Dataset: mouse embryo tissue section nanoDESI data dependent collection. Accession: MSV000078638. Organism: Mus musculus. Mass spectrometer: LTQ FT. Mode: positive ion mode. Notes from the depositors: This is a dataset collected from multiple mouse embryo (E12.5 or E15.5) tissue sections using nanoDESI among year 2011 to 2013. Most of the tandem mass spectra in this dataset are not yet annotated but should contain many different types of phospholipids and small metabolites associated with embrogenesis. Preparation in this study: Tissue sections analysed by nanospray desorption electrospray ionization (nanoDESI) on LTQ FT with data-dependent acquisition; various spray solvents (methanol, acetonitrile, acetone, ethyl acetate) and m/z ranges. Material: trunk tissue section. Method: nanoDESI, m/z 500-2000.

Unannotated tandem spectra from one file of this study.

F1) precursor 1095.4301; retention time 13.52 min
Peak m/z,relative abundance
1076.942,1000
947.603,983
1077.933,651
1021.368,620
1076.044,555
1036.860,461
948.548,411
933.588,396
1034.677,391
1035.762,358
931.598,328
1033.857,243
1058.082,222
1062.772,217
1020.045,187
1037.869,114
1058.774,104
934.407,102
963.091,55
938.636,51
977.545,49
1071.182,48

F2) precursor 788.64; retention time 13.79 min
Peak m/z,relative abundance
729.446,1000
745.424,775
728.447,327
746.391,315
730.529,314
663.372,212
647.516,174
769.550,157
744.296,148
665.274,117
701.407,107
646.514,105
714.754,86
506.244,82
664.342,80
648.564,72
673.053,60
619.595,53
503.255,50
669.868,49
727.180,45
302.863,43

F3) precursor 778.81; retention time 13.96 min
Peak m/z,relative abundance
719.395,1000
595.428,202
720.418,194
718.411,165
735.409,123
734.570,62
596.414,35
653.515,29
717.437,25
654.559,22
736.515,21
637.270,19
594.509,13
636.452,12
523.261,12
760.581,12
522.338,11
631.155,10
734.041,10

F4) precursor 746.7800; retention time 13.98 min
Peak m/z,relative abundance
621.484,1000
703.432,660
704.537,643
687.409,603
686.478,486
622.516,276
688.342,252
386.185,108
623.620,88
605.700,69
463.239,61
387.318,61
685.835,55
481.348,47
649.569,36
685.296,35
606.601,24
482.342,24
480.806,23
700.314,23
672.757,22
670.872,21

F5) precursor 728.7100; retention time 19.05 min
Peak m/z,relative abundance
669.349,1000
668.462,214
545.401,111
670.352,29
523.445,22
667.414,17
544.444,15

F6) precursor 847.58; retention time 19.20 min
Peak m/z,relative abundance
787.425,1000
788.468,342
789.418,338
786.474,135
629.374,64
663.331,47
704.432,45
645.292,37
517.282,32
665.414,29
664.361,29
732.447,26
516.216,25
688.383,23
404.264,20
716.468,20
657.418,20
741.600,19
601.352,19
673.457,18
705.513,18
644.542,17

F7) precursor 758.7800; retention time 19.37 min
Peak m/z,relative abundance
698.416,1000
699.403,208
697.487,103
574.469,72
575.513,19
573.451,17
552.533,15

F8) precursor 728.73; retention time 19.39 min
Peak m/z,relative abundance
669.408,1000
668.468,294
545.443,111
670.379,32
667.453,28
523.469,27
684.568,22
544.517,20

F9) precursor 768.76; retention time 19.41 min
Peak m/z,relative abundance
709.450,1000
708.432,299
710.458,133
724.526,117
725.534,72
643.374,57
645.422,57
585.520,49
485.348,37
626.498,36
621.186,31
563.488,24
707.380,22
644.644,20
606.104,18
465.352,14
627.462,13
726.502,12
349.094,11
723.537,11

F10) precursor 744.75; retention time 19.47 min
Peak m/z,relative abundance
685.372,1000
684.377,259
686.460,245
621.569,132
619.559,74
620.660,32
683.397,31
726.696,25
561.331,20
540.368,19
463.200,19
728.003,18
598.413,14
601.356,12
687.164,11

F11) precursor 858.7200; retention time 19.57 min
Peak m/z,relative abundance
798.464,1000
799.484,479
800.453,105
674.525,101
797.478,82
675.511,72
770.465,65
676.602,29
771.355,20
783.652,16
769.610,15
574.380,10

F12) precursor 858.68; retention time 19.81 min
Peak m/z,relative abundance
798.451,1000
799.448,725
800.413,371
675.517,160
676.516,123
674.576,118
797.474,92
770.543,55
771.666,40
573.477,23
673.707,10

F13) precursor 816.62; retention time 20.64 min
Peak m/z,relative abundance
757.490,1000
772.503,945
756.485,766
758.536,315
674.599,272
773.580,192
771.674,83
465.446,76
675.592,68
755.743,50
560.454,48
774.459,38
626.138,29
797.955,23
691.455,11
512.364,11
533.818,11
633.545,11

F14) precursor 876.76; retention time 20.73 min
Peak m/z,relative abundance
815.439,1000
816.440,592
817.420,485
818.526,94
693.567,87
691.441,48
787.623,46
728.367,37
692.480,33
788.604,32
814.412,27
789.576,22
694.456,12
856.683,11

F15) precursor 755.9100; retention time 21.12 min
Peak m/z,relative abundance
695.440,1000
697.406,925
696.469,380
573.489,154
571.490,102
572.519,56
551.516,37
549.543,14
500.348,13
478.298,10
441.227,10

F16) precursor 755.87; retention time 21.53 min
Peak m/z,relative abundance
695.384,1000
697.401,933
696.380,430
573.493,156
571.511,118
572.583,50
551.498,33
500.343,14
441.264,11
